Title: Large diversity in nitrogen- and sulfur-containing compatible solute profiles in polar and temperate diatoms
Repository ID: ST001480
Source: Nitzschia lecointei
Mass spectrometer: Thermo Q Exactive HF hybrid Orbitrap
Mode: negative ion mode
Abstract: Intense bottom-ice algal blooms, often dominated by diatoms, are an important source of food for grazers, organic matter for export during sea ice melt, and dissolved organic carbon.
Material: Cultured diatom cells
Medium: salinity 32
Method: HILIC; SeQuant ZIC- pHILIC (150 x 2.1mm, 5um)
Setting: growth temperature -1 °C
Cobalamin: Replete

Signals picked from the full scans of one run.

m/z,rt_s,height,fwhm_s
119.024,984,4.2e5,6
147.067,984,4.1e5,27
133.040,984,3.6e5,18
172.062,984,3.2e5,10
160.051,984,2.8e5,15
202.073,984,2.6e5,23
173.046,984,2.5e5,34
146.035,984,2.5e5,17
60.974,984,2.3e5,24
135.055,984,2.2e5,30
190.073,984,2.1e5,41
216.089,984,2.1e5,27
61.011,984,2.0e5,13
94.029,984,1.9e5,21
108.039,984,1.8e5,15
164.082,984,1.8e5,13
187.062,985,3.2e5,13
157.123,985,2.0e5,57
108.056,985,1.7e5,32
148.952,985,8.6e4,8
171.012,986,1.5e5,34
107.043,987,6.1e5,11
135.944,987,3.4e5,76
125.035,987,3.2e5,7
61.027,987,2.9e5,23
127.050,987,2.0e5,24
166.062,987,1.9e5,24
158.046,987,1.7e5,4
210.078,987,1.5e5,21
115.039,988,1.2e5,30
60.869,990,6.5e5,29
228.070,990,8.3e4,16
194.930,990,7.8e4,6
60.978,991,1.6e5,10
96.969,991,8.5e4,12
87.044,992,1.5e5,12
120.019,993,1.4e5,18
227.493,994,2.0e5,56
87.019,994,1.2e5,26
160.062,995,1.0e5,9
69.008,996,2.2e5,18
134.071,997,2.0e5,51
188.954,997,1.4e5,25
237.125,997,1.3e5,23
184.062,997,1.2e5,8
108.039,997,1.2e5,11
123.019,997,1.1e5,6
164.046,997,1.1e5,13
280.906,998,1.1e5,15
115.076,999,1.3e5,11
123.901,999,1.2e5,18
100.003,999,1.1e5,8
82.029,999,6.1e5,23
110.035,999,4.2e5,15
67.029,999,2.0e5,9
96.056,999,1.5e5,21
100.039,999,1.5e5,20
201.078,999,1.3e5,10
179.057,999,1.2e5,15
163.062,1000,6.2e5,14
61.017,1000,3.3e5,15
111.055,1000,3.2e5,26
110.024,1000,1.5e5,30
113.023,1000,1.2e5,29
60.967,1001,5.8e5,25
61.017,1001,4.1e5,39
140.046,1001,1.4e5,10
139.050,1001,1.0e5,9
206.163,1001,1.0e5,6
141.001,1003,1.3e5,32
259.023,1003,9.8e4,10
214.080,1004,2.1e5,8
95.979,1004,1.4e5,23
112.998,1006,1.1e5,41
91.021,1006,1.1e5,24
148.952,1006,7.1e4,9
227.490,1007,2.1e5,40
117.018,1007,1.4e5,13
213.074,1008,1.9e5,9
141.018,1008,1.4e5,4
272.924,1008,1.1e5,12
191.057,1008,1.0e5,15
165.078,1008,9.5e4,11
61.115,1009,7.2e5,28
135.055,1009,1.6e5,25
128.034,1009,1.3e5,17
184.062,1009,8.9e4,7
101.060,1009,8.6e4,7
60.947,1010,4.2e5,7
96.969,1010,9.1e4,7
65.013,1011,7.2e5,25
115.039,1011,1.5e5,38
107.037,1011,1.4e5,8
73.028,1011,1.3e5,9
99.019,1012,2.4e5,8
96.056,1012,1.6e5,52
113.035,1012,1.3e5,5
60.869,1013,4.8e5,6
259.023,1013,1.2e5,5
60.967,1015,5.1e5,15
216.089,1015,2.2e5,12
337.907,1015,1.7e5,21
165.040,1015,1.3e5,20
133.059,1015,1.2e5,8
201.078,1015,1.2e5,8
164.082,1015,9.6e4,9
99.008,1015,9.1e4,15
185.083,1015,7.7e4,9
133.051,1016,4.5e5,12
123.055,1016,3.4e5,15
72.008,1016,1.2e5,12
61.027,1017,3.2e5,56
141.001,1017,1.3e5,13
171.011,1017,9.7e4,10
234.923,1018,1.0e5,11
61.002,1018,5.9e5,5
164.046,1018,1.8e5,13
89.023,1018,1.6e5,11
272.924,1018,1.4e5,7
108.056,1018,1.2e5,17
84.019,1018,1.2e5,9
84.008,1019,1.3e5,28
143.107,1019,1.1e5,9
115.075,1020,1.6e5,31
166.062,1020,1.4e5,22
139.050,1020,1.3e5,20
101.060,1020,1.1e5,5
135.944,1021,3.2e5,19
95.979,1022,1.3e5,12
104.024,1022,8.4e4,5
100.003,1022,8.2e4,11
61.115,1023,6.4e5,10
337.907,1023,1.6e5,25
115.003,1024,1.0e5,9
133.051,1025,4.0e5,11
90.009,1025,3.7e5,21
146.035,1025,2.2e5,26
187.062,1025,2.2e5,9
60.869,1026,6.6e5,16
144.056,1026,2.9e5,30
160.051,1026,2.2e5,6
89.013,1026,1.4e5,9
184.062,1026,1.4e5,10
111.008,1026,1.2e5,20
61.011,1028,2.2e5,12
91.021,1028,1.3e5,23
96.969,1028,8.7e4,4
61.002,1029,6.1e5,4
214.077,1029,8.4e4,8
152.046,1030,1.2e5,24
178.062,1030,1.0e5,13
127.050,1030,9.4e4,10
61.115,1031,6.8e5,8
101.060,1031,1.0e5,9
173.083,1032,1.8e5,21
143.107,1032,1.3e5,27
165.040,1033,1.0e5,16
60.979,1034,2.8e5,26
61.005,1034,2.3e5,16
249.970,1034,1.1e5,18
191.975,1034,1.0e5,6
61.004,1035,3.3e5,18
60.979,1035,2.8e5,36
117.018,1035,1.4e5,30
141.018,1035,1.0e5,10
222.915,1036,1.0e5,7
138.019,1037,1.1e5,15
234.923,1037,8.7e4,5
152.917,1037,8.0e4,6
92.049,1039,2.2e5,28
115.003,1040,9.6e4,10
214.081,1041,2.3e5,60
64.000,1041,1.4e5,10
101.060,1043,1.3e5,7
127.050,1043,1.2e5,10
108.056,1043,1.1e5,14
280.906,1043,1.1e5,27
246.930,1043,9.7e4,12
185.083,1044,1.0e5,10
174.067,1044,9.9e4,6
272.924,1045,1.3e5,33
301.807,1045,9.1e4,10
88.003,1046,1.4e5,14
158.047,1046,1.3e5,7
139.051,1046,1.1e5,9
146.072,1047,1.9e5,27
190.073,1047,1.6e5,13
72.008,1047,1.3e5,19
196.063,1047,8.3e4,7
60.957,1049,3.1e5,47
73.028,1049,1.5e5,26
84.008,1049,1.3e5,9
150.030,1049,1.2e5,20
166.054,1050,1.7e5,52
216.089,1050,1.6e5,27
165.078,1050,1.0e5,6
214.934,1050,9.5e4,16
65.997,1051,4.4e5,11
94.029,1051,1.5e5,29
112.998,1051,1.4e5,37
